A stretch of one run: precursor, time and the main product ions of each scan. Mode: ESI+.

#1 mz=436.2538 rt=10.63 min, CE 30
strong (>30%): 51.3693 55.4930 62.2278 90.1438 126.8889

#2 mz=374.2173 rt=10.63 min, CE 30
strong (>30%): 59.6103 62.3275 63.1011 155.4950 186.2887 286.6939

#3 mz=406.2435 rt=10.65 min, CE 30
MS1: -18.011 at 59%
strong (>30%): 81.5707 90.7986 96.7944 106.4797 108.5245 126.5892 163.6254 253.9568 268.7323 286.3678 313.2321

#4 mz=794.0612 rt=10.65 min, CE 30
strong (>30%): 184.0733
weak (<5%): 86.0963 146.9817 610.4884

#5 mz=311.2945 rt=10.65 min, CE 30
strong (>30%): 129.6046 132.9280 202.2773 224.6757

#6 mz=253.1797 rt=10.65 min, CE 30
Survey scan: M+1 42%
strong (>30%): 50.0328 81.0935 93.9405 109.0233

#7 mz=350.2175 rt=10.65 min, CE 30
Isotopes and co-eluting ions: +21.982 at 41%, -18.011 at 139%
strong (>30%): 58.7603 59.6573 66.7567 81.1494 87.6053 90.3370 91.3213

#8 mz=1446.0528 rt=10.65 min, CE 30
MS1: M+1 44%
strong (>30%): 184.0730
medium (5-30%): 185.0760 475.5307 663.1176 790.6906 885.4235

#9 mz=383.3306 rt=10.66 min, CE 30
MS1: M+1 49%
strong (>30%): 383.3313
medium (5-30%): 68.8922 147.1101 379.6500

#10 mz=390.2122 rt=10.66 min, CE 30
strong (>30%): 149.0229
medium (5-30%): 68.1597 91.2467 346.5303

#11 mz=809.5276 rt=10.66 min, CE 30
strong (>30%): 184.0732
medium (5-30%): 185.0765
weak (<5%): 86.0962 124.9997

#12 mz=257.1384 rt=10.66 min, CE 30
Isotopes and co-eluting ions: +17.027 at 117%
strong (>30%): 64.9400

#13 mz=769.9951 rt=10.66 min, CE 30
strong (>30%): 184.0733
weak (<5%): 86.0963

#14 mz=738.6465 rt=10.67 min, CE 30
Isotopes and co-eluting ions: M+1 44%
strong (>30%): 184.0733
weak (<5%): 86.0962

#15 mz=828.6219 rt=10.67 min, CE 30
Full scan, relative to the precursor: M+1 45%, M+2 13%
strong (>30%): 184.0732
medium (5-30%): 770.5676

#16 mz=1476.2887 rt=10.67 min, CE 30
strong (>30%): 184.0730
weak (<5%): 285.1870 738.6445

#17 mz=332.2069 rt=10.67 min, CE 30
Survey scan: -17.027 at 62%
strong (>30%): 81.7295 92.0638 92.7368

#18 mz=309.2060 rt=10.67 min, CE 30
strong (>30%): 56.9763 73.9317 123.0805 132.9041 242.8042 258.2040 288.8028

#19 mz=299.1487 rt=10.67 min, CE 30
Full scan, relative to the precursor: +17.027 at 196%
strong (>30%): 56.8972 77.0638 128.9468 149.8317 173.8719 272.0246

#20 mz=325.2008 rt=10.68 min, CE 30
strong (>30%): 101.0591 121.1015 150.9328 244.7517

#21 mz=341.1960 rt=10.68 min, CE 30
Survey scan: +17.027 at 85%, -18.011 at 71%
strong (>30%): 75.9270 109.0647 164.8896 190.1400 225.2438

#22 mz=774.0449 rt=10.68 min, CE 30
strong (>30%): 184.0732 185.0766
medium (5-30%): 186.0777
weak (<5%): 86.0963 187.0820

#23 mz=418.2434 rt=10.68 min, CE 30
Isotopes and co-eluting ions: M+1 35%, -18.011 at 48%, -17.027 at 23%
strong (>30%): 78.0293 182.1044 273.1662 280.7617

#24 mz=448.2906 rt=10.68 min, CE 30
strong (>30%): 58.4174 61.2551 62.2364 64.6068 88.1120 103.1108 121.7957 133.2454 137.6579 243.5299

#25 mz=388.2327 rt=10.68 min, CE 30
strong (>30%): 88.1119 200.7725 212.9978 272.1548

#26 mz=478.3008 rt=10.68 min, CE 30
strong (>30%): 88.1119 198.1185 341.4238 361.4448 392.0616

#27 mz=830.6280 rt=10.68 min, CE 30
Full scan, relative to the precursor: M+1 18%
strong (>30%): 146.9820 184.0735 648.5073
medium (5-30%): 98.0099 127.0365 185.0767 256.1086 559.1146 647.4969 772.5055

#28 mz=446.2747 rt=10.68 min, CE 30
strong (>30%): 80.8941 88.1118 108.7885 191.6975

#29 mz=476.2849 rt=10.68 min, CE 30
strong (>30%): 62.1213 74.8826 79.4599 90.3288 151.7828 222.6001 430.9674

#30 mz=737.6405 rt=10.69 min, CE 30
strong (>30%): 184.0732
weak (<5%): 86.0962

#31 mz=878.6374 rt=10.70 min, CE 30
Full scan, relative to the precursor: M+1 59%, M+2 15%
strong (>30%): 184.0732
medium (5-30%): 820.5923
weak (<5%): 200.2303 576.9211 693.5684

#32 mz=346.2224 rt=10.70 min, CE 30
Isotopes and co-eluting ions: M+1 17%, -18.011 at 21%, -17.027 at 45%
strong (>30%): 54.3345 97.0644 102.8000 167.9820 205.2610

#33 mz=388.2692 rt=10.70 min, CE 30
strong (>30%): 88.1119 169.0871 182.8376 204.0428 220.2310

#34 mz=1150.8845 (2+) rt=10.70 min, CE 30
strong (>30%): 164.9506 184.0739 194.1366 210.7936 316.9549 701.5660 1395.2328 1461.2710

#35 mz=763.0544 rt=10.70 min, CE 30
strong (>30%): 184.0734 579.5698
medium (5-30%): 86.0962 146.9823 164.0080 293.8464 310.1547 316.6629 589.5230 621.4816 703.5671

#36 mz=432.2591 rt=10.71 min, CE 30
strong (>30%): 88.1120 101.0132 113.0575 136.9444 227.7787

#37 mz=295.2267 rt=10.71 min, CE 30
strong (>30%): 68.7271 262.8012 278.7695 286.9550

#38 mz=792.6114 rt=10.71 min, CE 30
strong (>30%): 146.9816 587.5035 609.4850 733.4775
medium (5-30%): 86.0962 184.0729 610.4852
weak (<5%): 95.0853 109.1007 121.1005 465.2365 588.5034 734.4796

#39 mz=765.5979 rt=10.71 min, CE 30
strong (>30%): 184.0734 340.2940 624.5049
medium (5-30%): 91.0536 132.0505 155.9328 339.2896 571.2784 680.5903

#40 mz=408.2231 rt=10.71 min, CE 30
strong (>30%): 50.5574 50.7344 59.2966 60.3784 64.2206 133.3504 192.5411

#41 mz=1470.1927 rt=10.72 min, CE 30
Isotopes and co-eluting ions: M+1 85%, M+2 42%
strong (>30%): 184.0731
medium (5-30%): 732.5558
weak (<5%): 184.0521 340.7596 379.8916 654.2240 704.1382

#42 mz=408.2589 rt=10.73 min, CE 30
strong (>30%): 87.6553 275.8278 392.9814

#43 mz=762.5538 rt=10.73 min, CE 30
strong (>30%): 184.0733 185.0770 578.5644 579.5693
medium (5-30%): 86.0967 120.9664 146.9827 164.0085 186.0785 314.0818 589.5196 599.5015 621.4874 702.5576 703.5629

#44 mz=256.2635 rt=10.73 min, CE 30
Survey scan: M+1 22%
strong (>30%): 256.2635
medium (5-30%): 60.4210 61.9890 65.6456 92.0174 100.6902 104.6940

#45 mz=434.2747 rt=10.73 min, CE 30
strong (>30%): 51.0373 88.1121 126.9138 285.7295

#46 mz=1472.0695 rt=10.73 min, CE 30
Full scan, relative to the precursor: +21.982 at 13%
strong (>30%): 184.0732
weak (<5%): 185.0761 732.5582 758.5780 770.5696

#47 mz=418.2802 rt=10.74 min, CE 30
strong (>30%): 88.1120 92.6417 135.4657 275.9755

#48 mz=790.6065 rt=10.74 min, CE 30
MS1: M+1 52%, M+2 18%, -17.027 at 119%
strong (>30%): 184.0731
medium (5-30%): 732.5571
weak (<5%): 111.0447 133.0859 649.5164 679.0591 778.5026

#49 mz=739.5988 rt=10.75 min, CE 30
strong (>30%): 184.0732
medium (5-30%): 185.0766 599.5029
weak (<5%): 86.0963

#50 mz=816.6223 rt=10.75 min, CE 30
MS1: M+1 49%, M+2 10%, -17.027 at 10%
strong (>30%): 184.0731
medium (5-30%): 146.9819 633.4864
weak (<5%): 86.0964 589.5072 611.5026 757.4762 758.5757

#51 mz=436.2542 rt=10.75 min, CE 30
strong (>30%): 149.0232
medium (5-30%): 80.8697 99.0435 307.6675

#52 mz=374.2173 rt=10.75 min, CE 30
strong (>30%): 88.1119 96.9960 118.0500 200.1154

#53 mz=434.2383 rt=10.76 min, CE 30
strong (>30%): 88.1119 97.0649 126.2053 133.1530 142.4083 292.5797 296.6277

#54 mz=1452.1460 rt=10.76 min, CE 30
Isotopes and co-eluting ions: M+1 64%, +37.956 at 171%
strong (>30%): 184.0730
medium (5-30%): 332.8191

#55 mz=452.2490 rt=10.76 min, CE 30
strong (>30%): 133.0863 178.9165 216.9153 344.7941 427.1268

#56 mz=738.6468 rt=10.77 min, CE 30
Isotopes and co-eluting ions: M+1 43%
strong (>30%): 184.0733
weak (<5%): 86.0963

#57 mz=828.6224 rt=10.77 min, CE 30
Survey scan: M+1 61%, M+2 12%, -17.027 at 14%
strong (>30%): 184.0731
weak (<5%): 94.8797 148.9973 770.5758

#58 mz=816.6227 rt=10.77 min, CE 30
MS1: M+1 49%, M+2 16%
strong (>30%): 184.0731
medium (5-30%): 185.0770 634.4914
weak (<5%): 86.0964 146.9819 635.5010 759.5646

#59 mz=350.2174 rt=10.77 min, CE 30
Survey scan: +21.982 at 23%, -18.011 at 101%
strong (>30%): 50.3535 128.6872

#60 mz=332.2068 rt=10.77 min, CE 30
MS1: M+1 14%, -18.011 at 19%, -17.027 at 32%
strong (>30%): 70.9211 106.0346 120.1108 169.0854

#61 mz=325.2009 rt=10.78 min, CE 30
strong (>30%): 82.1451 97.7718 176.0731 233.0799

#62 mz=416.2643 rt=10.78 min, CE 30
strong (>30%): 80.7137 81.2685 88.1116 96.6051

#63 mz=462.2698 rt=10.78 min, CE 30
strong (>30%): 88.1123 90.0853 164.8173 176.0393 371.9985

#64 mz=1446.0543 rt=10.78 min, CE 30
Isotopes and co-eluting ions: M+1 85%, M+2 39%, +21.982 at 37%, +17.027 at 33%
strong (>30%): 184.0734
medium (5-30%): 440.2843 618.4890 1098.1816

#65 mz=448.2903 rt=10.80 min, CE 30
strong (>30%): 71.9300 88.1118 332.4770
medium (5-30%): 61.3473 70.1841 105.4489

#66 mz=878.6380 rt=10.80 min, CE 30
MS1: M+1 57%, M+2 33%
strong (>30%): 184.0733
weak (<5%): 281.9585 285.3471

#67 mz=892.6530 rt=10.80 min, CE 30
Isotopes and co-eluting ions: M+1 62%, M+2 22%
strong (>30%): 184.0730
medium (5-30%): 119.0853
weak (<5%): 108.1905 153.2746 180.7499 213.3763 298.5529 419.7934

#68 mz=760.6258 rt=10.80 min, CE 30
strong (>30%): 184.0733
medium (5-30%): 185.0765 186.0776
weak (<5%): 86.0963

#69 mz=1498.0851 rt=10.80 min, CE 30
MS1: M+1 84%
strong (>30%): 184.0732
medium (5-30%): 758.5723

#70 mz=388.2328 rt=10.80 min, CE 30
strong (>30%): 68.0059 70.8291 88.1119 246.4017

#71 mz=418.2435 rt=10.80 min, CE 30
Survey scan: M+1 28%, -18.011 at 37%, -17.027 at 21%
strong (>30%): 51.4514 56.0982 75.2087 82.6544 84.5355 88.1122 88.2819 99.0438 155.8867

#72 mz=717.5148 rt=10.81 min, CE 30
strong (>30%): 99.0521 127.0313 184.0738 521.8557 589.5214

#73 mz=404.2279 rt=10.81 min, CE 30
strong (>30%): 71.1074 71.4410 77.4315 88.1128 93.5729 104.1159 261.9656

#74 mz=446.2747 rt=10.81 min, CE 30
strong (>30%): 93.1098 105.9783 149.9993 409.8102

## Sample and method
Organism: Caenorhabditis elegans
Mass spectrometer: Thermo Orbitrap ID-X Tribrid
Study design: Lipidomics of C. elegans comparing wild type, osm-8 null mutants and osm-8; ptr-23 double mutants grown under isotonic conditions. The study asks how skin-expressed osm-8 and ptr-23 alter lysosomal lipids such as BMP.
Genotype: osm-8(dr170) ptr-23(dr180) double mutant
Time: day 1 adult
Medium: NGM plates with OP50, 51 mM NaCl
Method: positive mode lipidomics, C18
Material: whole worms (day 1 adults)
Dataset: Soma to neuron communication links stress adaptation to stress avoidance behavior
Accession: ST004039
